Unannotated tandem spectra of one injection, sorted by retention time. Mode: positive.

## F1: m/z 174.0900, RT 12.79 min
(52.018,3)
(65.026,15)
(92.037,100)
(106.052,13)
(132.056,12)
(133.063,72)
(147.079,7)
(159.067,2)
(174.090,54)

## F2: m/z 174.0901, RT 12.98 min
(52.018,3)
(65.026,14)
(92.037,100)
(106.052,12)
(132.055,11)
(133.063,69)
(147.079,7)
(174.090,52)

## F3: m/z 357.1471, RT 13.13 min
(312.190,6)
(329.964,6)
(349.204,6)
(357.147,100)

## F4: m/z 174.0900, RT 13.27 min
(52.018,2)
(65.026,13)
(92.037,100)
(106.052,13)
(132.055,11)
(133.063,79)
(147.079,9)
(159.066,2)
(174.090,65)

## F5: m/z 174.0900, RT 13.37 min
(52.018,2)
(65.026,14)
(92.037,100)
(106.052,13)
(132.055,11)
(133.063,77)
(147.079,8)
(159.066,2)
(174.090,63)

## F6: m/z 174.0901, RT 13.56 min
(52.018,3)
(65.026,15)
(92.037,100)
(106.052,12)
(132.055,11)
(133.063,63)
(147.079,5)
(174.090,47)

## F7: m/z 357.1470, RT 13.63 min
(89.123,6)
(91.057,9)
(96.975,6)
(116.923,9)
(117.088,7)
(127.167,5)
(209.078,13)
(287.009,6)
(357.147,100)

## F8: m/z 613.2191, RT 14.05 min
(89.059,59)
(133.086,54)
(179.792,28)
(197.140,30)
(223.056,29)
(249.910,28)
(313.273,57)
(374.989,69)
(576.551,28)
(613.219,100)

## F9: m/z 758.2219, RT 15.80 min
(149.044,22)
(167.055,24)
(239.095,24)
(299.061,100)
(344.977,20)
(355.069,25)
(359.028,56)
(415.036,22)
(429.089,20)
(503.108,37)

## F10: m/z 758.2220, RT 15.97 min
(149.045,14)
(167.055,25)
(239.095,26)
(299.062,100)
(344.977,15)
(355.070,20)
(359.029,54)
(415.037,32)
(429.088,31)
(503.108,29)

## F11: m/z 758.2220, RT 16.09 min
(167.055,27)
(225.042,17)
(239.095,31)
(299.062,100)
(344.976,14)
(355.070,26)
(359.028,43)
(415.036,18)
(429.089,30)
(503.107,31)

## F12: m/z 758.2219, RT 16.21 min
(167.055,24)
(225.043,23)
(239.095,25)
(299.062,100)
(344.977,18)
(355.070,24)
(359.029,51)
(415.037,24)
(429.089,23)
(503.108,29)

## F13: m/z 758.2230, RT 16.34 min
(91.057,12)
(149.044,15)
(167.055,21)
(239.095,23)
(299.062,100)
(355.070,27)
(359.029,43)
(415.037,20)
(429.089,24)
(503.108,27)

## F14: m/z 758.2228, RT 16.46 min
(167.055,30)
(225.043,17)
(239.095,27)
(281.051,20)
(299.062,100)
(355.070,33)
(359.028,51)
(415.038,18)
(429.089,21)
(503.107,30)

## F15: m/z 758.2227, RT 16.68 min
(167.055,24)
(225.043,19)
(239.095,24)
(299.062,100)
(344.976,17)
(355.070,28)
(359.028,46)
(415.037,25)
(429.089,24)
(503.108,35)

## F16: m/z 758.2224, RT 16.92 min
(149.045,17)
(167.055,26)
(239.095,28)
(299.062,100)
(355.070,26)
(359.028,40)
(415.037,15)
(429.089,22)
(503.108,23)
(758.225,14)

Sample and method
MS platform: Orbitrap Fusion Lumos
Material: algal extract mixed with marine dissolved organic matter
Method: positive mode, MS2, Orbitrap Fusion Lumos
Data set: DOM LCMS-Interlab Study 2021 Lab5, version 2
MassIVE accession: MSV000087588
